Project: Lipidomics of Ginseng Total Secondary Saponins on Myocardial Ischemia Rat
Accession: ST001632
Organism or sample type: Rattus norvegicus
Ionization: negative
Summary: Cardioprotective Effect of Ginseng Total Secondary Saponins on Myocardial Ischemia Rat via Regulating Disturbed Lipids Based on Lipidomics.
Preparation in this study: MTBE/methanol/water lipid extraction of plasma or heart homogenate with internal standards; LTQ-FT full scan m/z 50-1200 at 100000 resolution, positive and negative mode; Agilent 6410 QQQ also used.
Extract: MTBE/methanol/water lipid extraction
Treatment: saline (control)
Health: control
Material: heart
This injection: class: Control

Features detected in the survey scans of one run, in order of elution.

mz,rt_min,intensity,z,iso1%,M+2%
504.310,8.68,1.4e4,1,28,-
567.270,8.68,1.4e4,1,33,-
635.257,8.68,4.8e3,-,-,-
966.585,8.68,3.0e3,-,-,-
803.283,8.68,3.0e3,-,-,-
950.674,8.68,1.3e3,-,-,-
586.314,8.70,1.2e4,1,34,-
534.281,8.70,9.7e3,-,-,-
552.367,8.70,6.7e3,-,-,-
485.283,8.70,6.1e3,-,-,-
974.576,8.72,3.7e3,-,-,-
602.269,8.72,3.5e3,-,-,-
572.297,8.72,3.4e3,-,-,-
592.287,8.76,7.8e3,-,-,-
614.269,8.76,6.6e3,-,-,-
409.273,8.76,1.7e3,-,-,-
588.331,8.78,3.4e3,-,-,-
663.501,8.79,7.8e3,-,-,-
574.397,8.79,4.2e3,-,-,-
464.315,8.79,4.1e3,-,-,-
538.315,8.79,3.1e3,-,-,-
437.268,8.81,1.4e4,1,24,-
554.326,8.81,9.5e3,1,36,-
580.363,8.81,6.6e3,1,23,-
511.304,8.81,2.0e3,-,-,-
623.237,8.83,4.6e3,-,-,-
505.255,8.83,4.0e3,-,-,-
622.313,8.83,2.9e3,-,-,-
475.284,8.85,5.3e3,-,-,-
573.243,8.85,3.2e3,-,-,-
661.275,8.88,5.9e3,-,-,-
960.633,8.88,3.9e3,-,-,-
492.310,8.92,3.5e3,-,-,-
568.462,8.92,8.0e2,-,-,-
603.270,8.94,2.0e3,-,-,-
579.292,8.96,8.4e3,-,-,-
618.378,8.96,4.2e3,-,-,-
509.289,8.98,1.9e3,-,-,-
939.643,8.98,1.4e3,-,-,-
554.325,8.99,8.0e3,-,-,-
787.533,8.99,7.1e3,1,61,-
992.623,8.99,3.5e3,-,-,-
616.284,9.01,1.4e4,1,26,-
569.353,9.01,5.9e3,-,-,-
684.271,9.01,5.5e3,-,-,-
800.510,9.01,5.0e3,-,-,-
983.609,9.01,4.6e3,-,-,-
824.511,9.01,3.0e3,-,-,-
950.676,9.01,2.4e3,-,-,-
530.325,9.05,8.3e3,-,-,-
593.368,9.05,2.7e3,-,-,-
725.508,9.05,2.2e3,-,-,-
762.536,9.07,1.2e4,-,-,-
807.519,9.07,4.4e3,-,-,-
720.310,9.07,3.1e3,-,-,-
569.316,9.07,1.9e3,-,-,-
739.558,9.07,1.7e3,-,-,-
772.323,9.09,1.1e4,1,42,-
652.323,9.09,1.0e4,1,21,-
558.333,9.09,8.8e3,-,-,-
946.639,9.10,8.0e3,1,58,-
626.320,9.10,7.5e3,-,-,-
653.339,9.10,6.1e3,-,-,-
840.311,9.10,5.4e3,-,-,-
612.351,9.10,5.1e3,-,-,-
698.319,9.10,4.9e3,-,-,-
715.510,9.10,4.1e3,-,-,-
612.387,9.10,3.8e3,-,-,-
808.522,9.10,3.7e3,-,-,-
922.639,9.12,1.3e4,1,43,-
594.377,9.12,1.2e4,-,-,-
783.519,9.12,9.8e3,1,34,-
837.590,9.12,9.6e3,1,25,-
568.153,9.12,3.0e3,3,125,-
568.136,9.12,2.5e3,3,161,-
568.061,9.12,1.9e3,2,98,-
569.255,9.12,1.7e3,-,-,-
569.244,9.12,1.3e3,-,-,-
453.302,9.14,1.0e4,-,-,-
453.266,9.14,6.4e3,-,-,-
569.311,9.14,5.5e3,-,-,-
569.375,9.14,4.7e3,-,-,-
1108.717,9.14,4.4e3,-,-,-
582.376,9.14,3.8e3,-,-,-
568.618,9.14,2.0e3,-,-,-
568.663,9.14,1.8e3,-,-,-
567.995,9.14,1.7e3,-,-,-
568.627,9.14,1.7e3,-,-,-
480.299,9.15,1.1e4,-,-,-
568.256,9.15,3.5e3,1,39,-
568.495,9.15,3.3e3,-,-,-
568.132,9.15,2.3e3,3,164,-
568.187,9.15,1.7e3,3,151,-
568.032,9.15,1.6e3,-,-,-
834.586,9.17,1.1e4,-,-,-
1139.648,9.17,6.5e3,1,58,-
716.471,9.17,3.3e3,-,-,-
568.088,9.17,1.7e3,-,-,-
501.836,9.19,9.2e3,-,-,-
505.254,9.19,4.7e3,-,-,-
